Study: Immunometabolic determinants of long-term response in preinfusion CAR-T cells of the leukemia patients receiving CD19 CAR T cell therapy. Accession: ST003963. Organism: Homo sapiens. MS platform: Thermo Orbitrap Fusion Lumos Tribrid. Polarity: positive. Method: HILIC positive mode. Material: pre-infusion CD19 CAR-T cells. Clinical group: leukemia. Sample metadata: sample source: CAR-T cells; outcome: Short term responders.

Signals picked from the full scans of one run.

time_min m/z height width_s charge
9.10 276.1191 2.5e5 5 -
9.10 468.0566 2.3e5 6 -
9.10 186.9932 2.0e5 29 -
9.10 415.0380 1.9e5 8 -
9.10 79.0416 1.3e5 6 -
9.10 204.0197 1.2e5 5 -
9.10 374.1295 1.1e5 5 -
9.10 514.1531 1.0e5 7 -
9.11 397.0742 1.2e6 8 1
9.11 247.0939 9.8e5 6 1
9.11 381.1291 4.3e5 7 -
9.11 582.0606 2.5e5 5 -
9.11 741.2162 1.9e5 5 -
9.11 219.0054 1.9e5 5 -
9.11 72.0807 1.7e5 14 -
9.11 755.1758 1.5e5 6 -
9.11 266.0883 1.0e5 9 -
9.12 87.0916 5.0e5 8 -
9.12 261.0371 1.7e5 7 -
9.13 335.0950 9.4e5 10 1
9.13 489.1146 6.4e5 4 1
9.13 229.0038 5.0e5 45 -
9.13 513.0149 3.6e5 8 -
9.13 138.0547 2.4e5 2 -
9.13 176.1160 2.2e5 6 -
9.13 158.0924 1.8e5 7 -
9.13 479.0648 1.2e5 8 -
9.13 229.0200 1.1e5 27 -
9.13 250.0254 1.1e5 14 -
9.13 197.1010 1.1e5 7 -
9.13 556.0568 1.1e5 6 -
9.13 273.0583 9.8e4 8 -
9.14 122.0964 7.9e5 29 -
9.14 403.0823 4.7e5 12 -
9.14 170.0576 2.1e5 10 -
9.14 515.0108 1.2e5 6 -
9.14 502.1419 1.2e5 7 -
9.14 495.0420 1.1e5 10 -
9.14 258.1101 1.1e5 14 -
9.14 210.0091 1.0e5 14 -
9.15 127.0978 8.1e5 7 -
9.15 210.9931 7.1e5 46 -
9.15 83.0603 5.3e5 11 -
9.15 174.0874 3.8e5 6 -
9.15 178.2837 2.1e5 3 -
9.15 505.2241 1.4e5 5 -
9.15 128.0818 1.4e5 9 -
9.15 380.0602 1.0e5 4 -
9.15 335.0739 1.1e6 4 1
9.15 112.0869 1.8e5 6 -
9.15 603.2622 1.6e5 4 -
9.15 310.0091 1.5e5 5 -
9.15 292.9823 9.8e4 4 -
9.16 405.0096 3.4e5 4 -
9.16 749.1072 1.1e5 4 -
9.16 782.1997 1.1e5 3 -
9.17 147.1129 1.1e6 7 1
9.17 204.0866 9.6e5 4 1
9.17 138.0549 8.6e5 4 1
9.17 630.0707 7.8e5 4 1
9.17 124.0523 7.3e5 9 -
9.17 186.0762 7.3e5 4 1
9.17 426.9915 5.7e5 5 1
9.17 144.0656 3.7e5 4 -
9.17 146.0925 2.3e5 6 -
9.17 625.1155 1.5e5 4 -
9.17 357.0559 1.3e5 4 -
9.17 754.1940 1.2e5 3 -
9.17 168.0655 1.2e5 6 -
9.17 70.0651 1.1e5 6 -
9.18 130.1590 9.7e5 7 -
9.18 123.0553 7.5e5 10 -
9.18 156.0768 6.9e5 31 -
9.18 482.1981 6.6e5 4 1
9.18 96.0443 5.6e5 20 -
9.18 130.0863 5.5e5 6 -
9.18 129.1022 4.2e5 42 -
9.18 84.0807 3.0e5 6 -
9.18 319.0726 1.5e5 6 -
9.18 652.0526 1.4e5 4 -
9.18 235.0926 1.4e5 5 -
9.18 137.0709 1.3e5 52 -
9.18 99.0916 1.1e5 10 -
9.18 262.1034 1.0e5 7 -
9.18 504.1801 1.0e5 4 -
9.19 223.0827 3.6e5 4 -
9.20 346.0412 6.3e5 4 1
9.20 365.0492 1.8e5 4 -
9.21 124.0523 7.2e5 2 -
9.21 615.1543 2.2e5 4 -
9.21 110.0712 1.8e5 34 -
9.21 225.0160 1.7e5 5 -
9.21 127.0390 1.5e5 5 -
9.21 469.0500 1.2e5 4 -
9.21 278.0636 1.1e5 15 -
9.22 116.0706 4.4e5 12 -
9.22 283.0191 3.0e5 5 -
9.22 338.0766 1.3e5 6 -
9.22 637.1363 9.8e4 3 -
9.23 133.0971 3.6e5 7 -
9.23 242.6421 3.4e5 4 2
9.24 322.0705 2.1e5 3 -
9.24 344.0591 1.1e5 3 -
9.24 501.0590 2.4e5 10 -
9.24 324.9283 2.2e5 6 -
9.24 387.9574 1.5e5 32 -
9.25 428.0368 5.8e5 15 1
9.25 262.9070 2.4e5 6 -
9.25 262.1511 1.1e5 5 -
9.25 523.0409 9.9e4 7 -
9.26 280.9643 1.5e5 19 -
9.26 302.9464 1.5e5 14 -
9.27 130.1590 9.4e5 3 -
9.27 164.0083 2.8e5 17 -
9.27 184.0634 1.4e5 3 -
9.27 450.0187 1.2e5 13 -
9.28 277.1031 1.2e6 4 1
9.28 87.0917 5.3e5 11 -
9.28 397.0952 1.2e5 5 -
9.30 124.0523 7.7e5 5 -
9.30 289.9807 3.0e5 40 -
9.30 212.0431 1.4e5 7 -
9.31 611.0260 2.0e5 4 -
9.31 584.0889 6.5e5 4 1
9.31 152.0473 6.1e5 238 -
9.31 589.0441 5.0e5 4 1
9.31 426.9915 4.3e5 5 1
9.31 154.0444 2.0e5 133 -
9.32 422.0363 2.7e5 5 -
9.32 142.9386 2.7e5 5 -
9.32 326.0046 1.2e5 7 -
9.32 501.0509 1.1e5 5 -
9.33 124.9998 1.9e5 18 -
9.33 286.0871 1.9e5 12 -
9.33 304.0228 1.6e5 5 -
9.33 262.8880 1.2e5 4 -
9.34 464.0812 2.3e5 4 -
9.35 356.0759 1.7e5 3 -
9.35 263.0876 1.0e5 5 -
9.35 262.8976 9.9e4 7 -
9.36 444.0317 3.5e5 4 -
9.36 261.0372 1.1e5 6 -
9.37 590.0896 1.1e5 3 -
9.38 102.0913 3.3e5 23 -
9.38 304.0324 1.8e5 16 -
9.38 263.0541 1.0e5 13 -
9.39 206.0552 9.6e5 19 -
9.39 184.0811 2.6e5 4 -
9.39 355.0736 1.5e5 7 -
9.39 333.0583 1.4e5 5 -
9.40 120.1019 4.3e5 20 -
9.40 367.1392 1.1e5 13 -
9.41 130.1590 9.9e5 38 -
9.41 83.0603 5.4e5 5 -
9.41 86.0964 1.3e5 23 -
9.41 291.9761 1.3e5 39 -
9.42 241.0313 2.4e5 6 -
9.42 184.0654 2.0e5 4 -
9.42 340.0809 1.9e5 4 -
9.43 123.0553 7.6e5 13 -
9.43 399.1445 6.8e5 9 1
9.43 291.1301 4.3e5 4 -
9.43 298.0528 2.1e5 7 -
9.43 353.0326 1.3e5 12 -
9.43 250.0933 1.1e5 12 -
9.43 246.1086 1.1e5 5 -
9.44 295.9030 1.5e5 30 -
9.45 326.0143 1.8e5 15 -
9.46 96.0443 4.1e5 7 -
9.46 238.9526 1.7e5 33 -
9.47 346.9307 1.2e5 31 -
9.47 391.8844 1.0e5 31 -
9.49 83.0603 5.3e5 7 -
9.50 123.0553 7.9e5 2 -
9.52 406.1458 1.2e5 3 -
9.53 444.0317 2.5e5 4 -
9.54 96.0443 4.1e5 5 -
9.54 606.0843 1.6e5 3 -
9.54 309.1662 1.2e5 6 -
9.54 342.9990 1.0e5 110 -
9.55 236.9571 4.2e5 35 -
9.55 640.0452 3.4e5 4 1
9.55 262.9070 2.9e5 20 -
9.55 201.9963 1.2e5 24 -
9.55 662.0271 1.0e5 3 -
9.56 122.0964 9.4e5 20 -
9.58 218.9843 2.7e5 41 -
9.58 183.0942 1.0e5 25 -
9.58 315.8895 9.7e4 22 -
9.59 141.9833 2.6e5 146 -
9.59 427.0953 2.5e5 4 -
9.60 74.0964 1.1e6 34 -
9.60 83.0603 4.6e5 11 -
9.60 350.8577 1.4e5 31 -
9.60 430.8619 1.1e5 19 -
9.60 484.1168 1.0e5 5 -
9.61 96.0443 4.4e5 2 -
9.61 395.0796 1.5e5 5 -
9.62 142.9481 5.0e5 22 -
9.62 293.9076 3.9e5 30 -
